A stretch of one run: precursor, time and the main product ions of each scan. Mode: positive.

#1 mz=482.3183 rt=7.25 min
strong (>30%): 341.3068 342.3081
medium (5-30%): 117.0892 268.2082 95.0883 180.1862 285.2896 286.2877 297.9473 336.9846 342.3481 87.0471 253.0877 153.1274 458.2456 49.0565 365.2135 479.2466

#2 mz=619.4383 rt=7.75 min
strong (>30%): 619.4429
medium (5-30%): 321.2339 184.0743 448.4265 566.1335 617.1759 433.7234 455.1657 167.9791 163.1096 341.3116 404.1487 616.1691 437.1995 477.3772 313.2781 434.8170 380.9575

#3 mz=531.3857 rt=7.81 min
strong (>30%): 531.3856
medium (5-30%): 459.8720 259.9578 89.0596 143.0155 249.0588 297.0178 491.2307 237.2253 329.2096 393.2215 365.2650 527.4012 314.9230 408.8373 357.2301 397.3000 142.9322

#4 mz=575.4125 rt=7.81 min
strong (>30%): 575.4144
medium (5-30%): 185.0770 350.8779 448.0430 395.3174 379.9993 197.1875 297.2371 195.0634 369.3223 105.1107 249.1749 395.9856 261.2221 573.3782 205.0068 313.2743 413.8567

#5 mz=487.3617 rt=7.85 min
strong (>30%): 487.3568
medium (5-30%): 286.1393 380.2551 111.8658 376.1958 102.9716 165.0702 316.8378 327.1821 383.1562 391.2176 420.1647 287.1523 275.3121 117.9920 314.8560 207.1040 135.0007

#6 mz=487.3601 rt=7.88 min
strong (>30%): 487.3595
medium (5-30%): 474.8700 183.0418 323.2535 256.8648 343.2128 373.2640 321.1661 433.2804 112.8732 247.0928 123.0835 216.9215 271.1395 485.3363 197.0202 165.9371 298.2733

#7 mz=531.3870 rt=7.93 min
strong (>30%): 531.3845
medium (5-30%): 117.0935 310.8727 493.2069 462.2713 117.9576 161.0294 209.2036 529.3848 244.8731 421.0540 160.9058 383.2656 119.0157 453.9366 194.9221 287.1224 351.7427

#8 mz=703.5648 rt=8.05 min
strong (>30%): 184.0728
medium (5-30%): 186.0773 433.2434 164.9171 205.1751 479.0292 700.3442 562.3656 324.8747 357.2371 391.7374 133.0610 246.9024 678.1651 324.2945 696.4358 701.4968 387.0812

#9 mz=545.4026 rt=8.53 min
strong (>30%): 545.4015
medium (5-30%): 327.2216 227.1187 285.3228 271.1883 410.0479 415.2894 285.1516 249.1153 315.3782 371.1697 287.8433 331.3047 217.0413 109.1036 479.3026 242.2885 347.3013

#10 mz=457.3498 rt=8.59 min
strong (>30%): 457.3519
medium (5-30%): 213.0141 343.2206 173.9045 299.9440 167.0117 455.3097 423.9467 186.0825 237.8719 87.0415 440.2637 256.1739 289.2110 169.9298 453.8178 325.2149 413.2829

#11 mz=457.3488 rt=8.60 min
strong (>30%): 457.3476
medium (5-30%): 290.9984 288.1671 270.1450 313.2671 111.0431 139.0799 178.0178 337.1994 321.2298 329.9131 259.2403 254.1541 218.1996 288.3089 341.3111 211.0071
weak (<5%): 290.9404

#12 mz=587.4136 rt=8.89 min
strong (>30%): 587.4140
medium (5-30%): 231.0722 189.0966 308.9479 468.8593 164.9323 585.4845 357.1504 445.3168 375.8647 226.1312 125.0941 296.8434 344.0124 428.4815 442.3225 459.3567 208.8702

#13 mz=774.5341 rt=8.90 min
strong (>30%): 184.0734 185.0773
medium (5-30%): 86.1001 302.8014 496.3506 367.2931 98.9848 675.4755 390.2694 537.4030 289.0421 746.9185 126.0006 289.2213 659.6108 774.5315 390.3063 437.1952

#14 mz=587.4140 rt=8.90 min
strong (>30%): 587.4100
medium (5-30%): 284.2731 196.8612 421.2253 394.2395 454.0975 406.0851 584.3836 359.1895 308.0455 302.9709 184.8872 371.1663 310.8340 192.9345 311.2882 559.1408 224.0257

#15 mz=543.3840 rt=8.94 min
strong (>30%): 543.3866
medium (5-30%): 87.0433 343.1390 515.3909 465.5120 402.3045 184.8899 339.9832 275.1045 257.0750 341.3701 403.1818 457.2712 300.8397 315.1913 418.2521 540.0070 453.3477

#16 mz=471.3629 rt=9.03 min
strong (>30%): 471.3673
medium (5-30%): 242.2885 295.1605 369.2765 431.2631 212.8157 415.2814 112.0909 153.0854 215.1798 469.2980 185.8815 241.1481 180.9820 268.9213 277.8875 456.3406 407.0747

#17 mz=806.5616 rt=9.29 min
strong (>30%): 184.0724
medium (5-30%): 806.5706 86.0944 211.1485 418.3330 646.4821 441.3316 477.7021 740.9316 505.6982 803.6009 192.9121 185.0776 405.1636 84.0410 184.0487 124.9983 355.1317

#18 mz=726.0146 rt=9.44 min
strong (>30%): 685.4360 686.4410 117.0921
medium (5-30%): 291.2140 404.2642 337.2672 663.4501 273.1887 522.3099 143.0819 184.0759 191.9113 686.5106 497.3606 717.3214 404.9679 499.8773 546.3725

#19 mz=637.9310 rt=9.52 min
strong (>30%): 319.2058 203.1301 200.1198 87.0439 359.1929 261.1706 302.8288 259.1726 503.2428 471.0049 233.1776 291.2258 229.1406 373.1293 190.8937 244.8448 258.1693 199.1715

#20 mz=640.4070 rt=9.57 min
strong (>30%): 640.4083 87.0424 261.1674
medium (5-30%): 203.1256 200.1228 515.3594 229.1383 201.1260 132.1017 204.1282 64.9230 512.4483 162.9063 163.0078 426.8522 278.8293 591.3522 106.0666

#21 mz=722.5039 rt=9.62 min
strong (>30%): 685.4369
medium (5-30%): 184.0731 551.3342 685.5134 495.2732 686.4360 607.3950 552.3319 663.4556 481.2983 214.0938 99.1174 608.3983 203.1234 660.1317 96.9250 681.3053 161.1303

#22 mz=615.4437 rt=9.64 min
strong (>30%): 615.4402
medium (5-30%): 133.0859 589.4296 378.9884 111.9161 532.6225 161.1199 280.9377 530.8303 176.0642 184.8899 311.2087 277.1357 199.1378 254.1446 449.3691 331.0803 558.1674

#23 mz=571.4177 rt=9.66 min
strong (>30%): 571.4178
medium (5-30%): 477.2552 226.8730 569.4628 166.0881 184.8885 342.3109 176.0602 405.3400 184.2053 133.0837 346.2242 162.0474 165.0675 286.8258 309.2203 264.8879 82.9422

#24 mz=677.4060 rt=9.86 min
strong (>30%): 607.3902 551.3267 495.2637 663.4551 664.4521 677.4053 607.4503
medium (5-30%): 440.2019 496.2761 552.3215 608.3958 425.9255 166.0932 146.9092 435.0320 554.7258 587.2746 401.2202

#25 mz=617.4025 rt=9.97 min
strong (>30%): 617.4031
medium (5-30%): 615.5791 157.1231 206.1414 284.8207 190.8991 332.1844 264.1700 233.1838 194.0291 302.8183 615.4173 341.1605 511.7824 579.3719 290.8187 374.8744 407.1748

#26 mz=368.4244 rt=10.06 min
strong (>30%): 368.4216 324.3252
medium (5-30%): 183.1922 109.0974 324.1257 325.3272 95.0882 184.1977 241.0709 85.1050 150.1384 116.9708 186.8370 161.1354 272.1974 325.3580 197.0730 189.0716

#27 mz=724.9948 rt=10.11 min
strong (>30%): 685.4348 686.4360
medium (5-30%): 87.0440 203.1265 229.1417 685.6803 647.3898 685.5175 663.4476 687.4465 607.3925 288.1878 200.1177 359.2535 703.4430 666.4596
weak (<5%): 88.0440 674.5718

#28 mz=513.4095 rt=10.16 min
strong (>30%): 513.4077
medium (5-30%): 363.7766 255.2418 336.8010 142.1653 256.2525 176.1051 202.0146 411.2573 469.3143 184.8854 371.1610 107.9644 289.7886 426.8113 133.0857 162.0015 290.8284

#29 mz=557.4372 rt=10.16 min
strong (>30%): 557.4341
medium (5-30%): 347.7860 177.1116 513.3793 176.9767 363.2308 226.9593 342.7847 415.2440 488.3788 284.8080 377.9205 176.0655 255.0513 182.8880 384.7368 513.4423 515.3231

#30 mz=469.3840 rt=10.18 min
strong (>30%): 469.3874
medium (5-30%): 467.3702 232.0518 385.1818 237.0138 454.2829 317.0711 429.2834 307.1818 162.9975 371.8321 284.8123 251.8047 467.5292 427.9541 277.2182 303.8498 349.2188

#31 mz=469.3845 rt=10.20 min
strong (>30%): 469.3833
medium (5-30%): 467.3192 105.0719 130.9345 285.2926 425.2284 79.0549 91.0573 287.1692 434.3191 195.0051 242.2885 467.3492 304.0788 401.1844 422.1433 371.2846 194.9107

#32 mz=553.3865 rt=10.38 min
strong (>30%): 553.3892 550.6285
medium (5-30%): 551.3608 551.6298 184.8915 380.2515 530.3475 399.3712 470.1773 127.0336 282.2891 192.9179 203.1271 343.7949 216.9332 300.3504 315.1879 218.9152

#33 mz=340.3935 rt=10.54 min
strong (>30%): 340.3924
medium (5-30%): 317.0396 237.1488 177.1304 254.2905 207.1212 295.1741 296.2947 240.2383

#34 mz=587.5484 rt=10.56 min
strong (>30%): 587.5436
medium (5-30%): 528.2830 90.9796 231.0480 191.1026 334.2023 527.0045 146.9093 461.0539 148.9329 162.9090 546.9724 428.2428 481.4465 184.9751 321.1339 170.9627 540.9730

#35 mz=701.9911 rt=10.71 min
strong (>30%): 157.1219 87.0420 698.4432 699.4454 699.5372 345.2339 371.2352 127.1434 216.9229 206.1447 97.0620 186.1260 177.1201 235.1619 256.9604 383.9585 196.8635 452.2693

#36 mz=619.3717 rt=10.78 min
strong (>30%): 559.5206 282.0623 146.9119 87.0434 429.2847 384.8865 421.2461 242.2859 197.0567 320.2088 553.3654 216.9217 616.5899 456.1844 430.4634 561.5082 616.8707 617.5453

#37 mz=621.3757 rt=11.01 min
strong (>30%): 313.1804 619.3630 553.3901
medium (5-30%): 314.1845 619.4280 573.3664 263.1972 123.0107 315.1764 457.2758 88.0477 284.8096 559.4982 213.0828 335.2571 619.7667 316.1239 617.8975

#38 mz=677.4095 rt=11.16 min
strong (>30%): 677.4070
medium (5-30%): 158.9646 455.1813 675.4319 203.1238 208.8869 633.9542 97.0637 387.1543 635.1108 554.3926 184.8830 215.0687 176.0682 197.1118 323.1383 374.9510 578.9885

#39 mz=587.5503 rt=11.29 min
strong (>30%): 587.5504
medium (5-30%): 158.9630 216.9155 233.1808 200.9577 196.8618 216.9543 293.9982 584.3660 483.0850 355.9353 519.2524 293.0174 511.3755 284.9044 378.9475 185.9855 366.9628

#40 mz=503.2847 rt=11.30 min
strong (>30%): 503.2866
medium (5-30%): 457.2844 501.3231 123.0794 206.8881 134.0215 412.2786 458.2790 208.9053 181.1245 162.9932 282.2498 120.9846 399.2414 438.1447 387.3207 463.1748 339.1126

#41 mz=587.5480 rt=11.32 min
strong (>30%): 587.5477
medium (5-30%): 216.9215 585.5283 373.4254 572.9885 210.0526 353.9569 547.0303 585.4672 230.1093 204.0660 278.1894 298.9944 192.9262 525.7595 156.0164 235.9384 283.2752

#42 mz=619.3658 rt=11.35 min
strong (>30%): 619.3655
medium (5-30%): 106.9550 424.8232 106.9715 158.9626 583.8841 418.9397 90.9759 226.9585 268.9640 351.1390 234.9776 550.3623 581.2021 229.9285 485.3715 563.5445 617.3940

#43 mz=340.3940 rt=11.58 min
strong (>30%): 340.3941
medium (5-30%): 282.2791 320.9951 296.2966 297.2922 216.9244 220.9687 148.1165 223.0895 133.9889 295.1918 158.9224 160.1678 135.0055 280.2089 98.9630 297.1688 299.1459

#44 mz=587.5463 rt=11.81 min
strong (>30%): 587.5461 132.9875
medium (5-30%): 460.0301 223.9603 281.0414 537.1010 246.2156 168.7916 163.0054 207.9720 234.1098 269.9983 206.8955 278.1827 314.1758 325.6740 128.9564 158.9625

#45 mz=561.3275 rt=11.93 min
strong (>30%): 559.3839 561.3295 559.5195
medium (5-30%): 176.0674 219.9244 515.3121 158.9671 268.8178 519.2810 162.9947 219.2174 98.9415 120.9866 332.8526 326.9638 248.8996 416.4217 162.0515

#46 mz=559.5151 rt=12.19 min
strong (>30%): 559.5153
medium (5-30%): 158.9681 226.9581 198.8632 515.3211 160.9082 539.0005 290.1109 80.9502 536.3732 557.3784 198.9193 328.8460 493.3745 149.1343 150.9972 119.0872 184.8859

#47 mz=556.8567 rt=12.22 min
strong (>30%): 216.9220 226.9574 553.3411 554.3574 313.1829 268.2437 256.8328 239.1428 132.9874 353.2726 439.8299
medium (5-30%): 512.9843 89.0878 285.9680 297.9093 87.0470 497.3917 205.1122

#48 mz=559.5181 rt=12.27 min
strong (>30%): 559.5151 557.4435
medium (5-30%): 252.9639 168.0381 458.2874 90.9755 557.4860 99.0796 216.2015 376.3384 457.2906 470.3232 158.0238 518.9757 302.9670 514.3444 395.1709 515.3176

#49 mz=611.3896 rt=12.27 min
strong (>30%): 609.4127
medium (5-30%): 107.9687 216.9221 204.1367 200.9879 298.9908 274.8834 372.2081 609.5250 258.9746 238.8968 249.9316 607.0247 87.0432 338.9780 203.1325 227.1933 250.9162

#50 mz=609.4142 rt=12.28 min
strong (>30%): 609.4152
medium (5-30%): 588.4038 270.9772 90.9764 282.2810 172.0564 317.1749 283.2622 197.1935 262.1746 324.8893 248.9308 327.3231 163.0945 135.0011 218.9231 257.0277 210.0501

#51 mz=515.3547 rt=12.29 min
strong (>30%): 515.3540 184.8880
medium (5-30%): 216.9249 176.0673 135.0057 175.9977 131.0054 343.1949 358.9715 513.3974 363.7933 235.9539 464.8827 218.0915 242.9300 453.7762 177.0727 220.9631

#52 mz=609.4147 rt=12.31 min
strong (>30%): 609.4151
medium (5-30%): 184.8889 119.0094 371.2128 272.0605 312.2942 367.3356 216.9210 310.3126 377.2578 305.8744 90.9779 266.9810 311.2868 208.8935 347.2503 378.8618 482.9402

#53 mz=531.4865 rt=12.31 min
strong (>30%): 531.4865
medium (5-30%): 90.9785 226.9539 135.0011 529.3810 485.3093 97.0700 158.9625 192.0384 283.2723 272.2539 250.8697 477.3344 184.8862 132.9880 513.4446 160.0347 196.9954

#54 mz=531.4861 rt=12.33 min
strong (>30%): 531.4889
medium (5-30%): 226.9509 90.9776 447.7748 158.9685 429.2767 107.9661 218.9143 189.0065 252.8761 481.1682 135.0103 529.3245 289.0966 293.8785 229.1036 485.4378 236.9963

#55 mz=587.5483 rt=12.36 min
strong (>30%): 587.5493
medium (5-30%): 585.5322 90.9749 226.9448 184.8912 375.3328 279.7031 177.0485 402.0649 158.9621 216.9190 400.1778 255.1535 245.1093 515.3325 140.9735 395.1633 132.9920

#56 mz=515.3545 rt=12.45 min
strong (>30%): 515.3506
medium (5-30%): 158.9633 176.0871 90.9189 513.4121 312.0477 128.9541 96.9230 148.9911 186.8887 512.4871 311.0022 511.4952 318.7988 132.9907 302.9850 313.0563 325.1754

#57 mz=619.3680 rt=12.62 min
strong (>30%): 619.3651
medium (5-30%): 616.5749 87.0431 347.9827 203.1323 292.8321 216.9281 217.9468 616.4293 104.0108 163.8996 340.9289 569.2816 323.1526 289.1293 158.9649 284.8257 162.9974

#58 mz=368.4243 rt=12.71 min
strong (>30%): 368.4221
medium (5-30%): 324.3239 325.3250 184.1741 325.3763 184.2028 230.1455
weak (<5%): 260.2530 101.0583 326.2375 309.2939 184.8872 193.0007 113.9698 366.2804 115.9583 326.9883 184.0760

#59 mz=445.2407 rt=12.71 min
strong (>30%): 445.2385
medium (5-30%): 399.2362 443.3030 158.9658 209.0771 238.9832 206.8900 242.9395 387.2531 199.0708 139.0332 299.1631 188.9106 217.0064 391.1866 186.8915 90.9721 243.9753

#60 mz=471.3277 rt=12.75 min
strong (>30%): 471.3258
medium (5-30%): 134.0178 82.9439 176.0698 121.1042 164.9192 147.9929 96.9248 345.1224 123.0391 278.9951 184.9045 186.1012 425.2977 107.9666 469.2630 269.9880 160.0367

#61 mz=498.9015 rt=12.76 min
strong (>30%): 226.9483 158.9649
medium (5-30%): 105.9805 329.9995 332.1118 90.9814 281.1008 133.9863 365.0367 404.0798 497.3610 432.9651 148.9375 475.2720 362.0349 496.5844 497.2619 120.9883

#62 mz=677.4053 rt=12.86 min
strong (>30%): 677.4056
medium (5-30%): 226.9521 216.9204 632.3963 107.9686 208.8869 372.1693 574.3534 675.4471 202.9198 560.5026 198.0982 252.8751 218.9193 554.3786 608.3960 674.6417 156.0955

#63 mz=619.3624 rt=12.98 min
strong (>30%): 619.3658
medium (5-30%): 329.1078 537.3896 573.3483 182.9498 164.9216 481.2663 405.1349 421.1505 261.0545 319.3863 594.4438 331.1847 102.9169 146.9378 617.3372 222.9671 404.1752

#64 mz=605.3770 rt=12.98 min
strong (>30%): 537.3926 603.4072
medium (5-30%): 538.3940 539.3994 90.0583 533.7783 601.8188 557.4012 162.1103 255.1147 239.0900 541.4153 536.8506 222.9879 539.0359 355.0561 369.2030 396.9782

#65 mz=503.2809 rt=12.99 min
strong (>30%): 503.2826 457.2753
medium (5-30%): 501.3319 437.2225 399.2262 140.0423 458.2904 307.3415 400.2411 443.3288 341.1889 461.3039 195.0961 413.2813 501.4309 501.3846 421.2154 499.8001

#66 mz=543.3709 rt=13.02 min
strong (>30%): 540.3996
medium (5-30%): 541.3940 539.3843 257.2560 132.0969 540.4769 158.9645 220.9740 256.2654 540.3152 509.1497 311.2889 283.2610 291.2353 541.2536 510.1595 541.4708 312.2962

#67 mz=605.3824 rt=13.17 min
strong (>30%): 537.3940 538.4020
medium (5-30%): 603.4059 200.9539 118.9723 256.9604 538.4702 90.9796 184.9671 195.9948 176.0648 405.0562 163.0384 200.8642 242.9390 226.9516 208.9392 332.7467

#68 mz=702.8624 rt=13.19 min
strong (>30%): 226.9509
medium (5-30%): 362.9212 294.9383 158.9632 430.9075 184.0760 87.0432 430.9738 148.0388 294.8585
weak (<5%): 537.3931 208.9445 193.1716 227.0003 526.8530 358.9364 381.9855 429.2958

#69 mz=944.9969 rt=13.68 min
strong (>30%): 935.8666 264.8654 277.9043 849.5930 188.8723 598.6599 310.9601 592.0151 863.5381 652.8839 159.9917 209.9518 174.0015 230.8909 579.2769 638.7847 669.9380 189.9996

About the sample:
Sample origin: Mus musculus
Instrument: maXis
Preparation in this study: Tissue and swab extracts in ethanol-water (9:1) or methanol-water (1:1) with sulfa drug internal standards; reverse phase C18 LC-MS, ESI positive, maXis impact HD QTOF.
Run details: genotype: germ free; sex: female; extract: ethanol-water (9:1); health: healthy; method: extraction ethanol-water (9:1); C18 positive ESI
Study: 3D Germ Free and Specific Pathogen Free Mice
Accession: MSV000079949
